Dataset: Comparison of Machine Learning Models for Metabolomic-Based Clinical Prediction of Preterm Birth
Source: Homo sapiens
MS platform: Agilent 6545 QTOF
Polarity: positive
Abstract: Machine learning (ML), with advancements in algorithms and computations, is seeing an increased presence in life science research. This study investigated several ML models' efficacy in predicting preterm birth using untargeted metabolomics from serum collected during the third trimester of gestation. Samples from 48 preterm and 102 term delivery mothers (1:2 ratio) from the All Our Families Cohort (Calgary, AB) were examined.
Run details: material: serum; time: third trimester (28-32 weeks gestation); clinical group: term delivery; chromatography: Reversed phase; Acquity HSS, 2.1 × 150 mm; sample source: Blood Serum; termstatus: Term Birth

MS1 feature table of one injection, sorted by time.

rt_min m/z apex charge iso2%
0.37 88.952 4.2e2 - -
0.58 157.083 6.5e2 - -
0.67 99.948 3.9e2 - -
0.73 322.233 5.8e2 - -
0.73 123.092 4.0e2 - -
0.74 74.032 4.8e2 - -
0.74 168.025 4.9e2 - -
0.75 91.014 8.2e2 - -
0.75 68.982 7.6e2 - -
0.75 82.014 4.4e2 - -
0.75 73.532 2.2e3 - -
0.75 126.998 7.8e2 - -
0.75 66.018 6.0e2 - -
0.76 146.165 1.4e3 - -
0.76 251.160 1.1e3 - -
0.76 149.953 4.0e2 - -
0.77 295.150 6.7e2 - -
0.77 116.071 6.6e2 - -
0.77 146.081 6.0e2 - -
0.77 309.165 2.0e3 - -
0.77 130.086 1.7e3 - -
0.77 308.217 1.6e3 - -
0.77 133.097 5.3e2 - -
0.77 198.939 4.4e2 - -
0.78 169.095 8.2e2 - -
0.78 204.957 7.1e2 - -
0.78 331.147 5.4e2 - -
0.79 156.077 1.5e3 - -
0.79 288.920 1.2e3 - -
0.79 220.934 9.3e2 - -
0.79 272.944 9.3e2 - -
0.79 340.930 4.6e2 - -
0.79 310.186 4.0e2 - -
0.79 189.160 1.4e3 - -
0.79 212.040 5.0e2 - -
0.79 424.894 4.1e2 - -
0.79 408.918 4.1e2 - -
0.80 243.941 4.6e2 - -
0.80 327.050 1.2e3 - -
0.81 355.056 4.5e2 - -
0.81 259.063 4.2e2 - -
0.82 287.069 4.8e2 - -
0.82 353.128 4.6e2 - -
0.82 200.040 6.4e2 - -
0.82 608.873 4.6e2 - -
0.83 974.809 2.6e3 - -
0.83 668.868 1.4e3 - -
0.83 378.899 1.2e3 - -
0.83 736.854 1.1e3 - -
0.83 804.842 9.7e2 - -
0.83 600.880 9.1e2 - -
0.83 940.816 6.9e2 - -
0.83 676.859 6.6e2 - -
0.83 872.828 6.2e2 - -
0.83 718.835 6.1e2 - -
0.83 744.845 6.0e2 - -
0.83 650.848 5.5e2 - -
0.83 582.860 4.7e2 - -
0.83 786.823 4.5e2 - -
0.83 446.886 1.2e3 - -
0.83 514.874 7.4e2 - -
0.83 310.912 7.4e2 - -
0.83 106.951 4.9e2 - -
0.84 484.052 2.1e3 - -
0.84 624.845 1.9e3 - -
0.84 692.833 1.7e3 - -
0.84 760.819 1.3e3 - -
0.84 454.202 1.0e3 - -
0.84 552.040 7.1e2 - -
0.84 476.183 4.8e2 - -
0.84 198.975 4.2e2 - -
0.85 221.018 2.6e3 - -
0.85 488.871 2.4e3 - -
0.85 556.858 2.3e3 - -
0.85 422.881 1.0e3 - -
0.85 354.893 8.6e2 - -
0.85 490.868 5.6e2 - -
0.85 553.168 1.2e3 - -
0.85 232.896 1.2e3 - -
0.85 284.909 1.1e3 - -
0.85 191.040 1.1e3 - -
0.85 546.830 1.0e3 - -
0.85 478.842 8.4e2 - -
0.85 614.816 7.6e2 - -
0.85 682.803 7.0e2 - -
0.85 480.839 6.7e2 - -
0.86 410.855 1.4e3 - -
0.86 412.852 9.1e2 - -
0.86 344.864 6.1e2 - -
0.86 548.826 4.5e2 - -
0.86 234.893 4.0e2 - -
0.87 342.868 9.4e2 - -
0.87 400.826 6.9e2 - -
0.87 468.813 4.3e2 - -
0.87 364.052 7.5e2 - -
0.87 274.880 6.6e2 - -
0.87 402.823 6.0e2 - -
0.87 134.018 5.0e2 - -
0.87 276.877 5.0e2 - -
0.87 470.810 3.9e2 - -
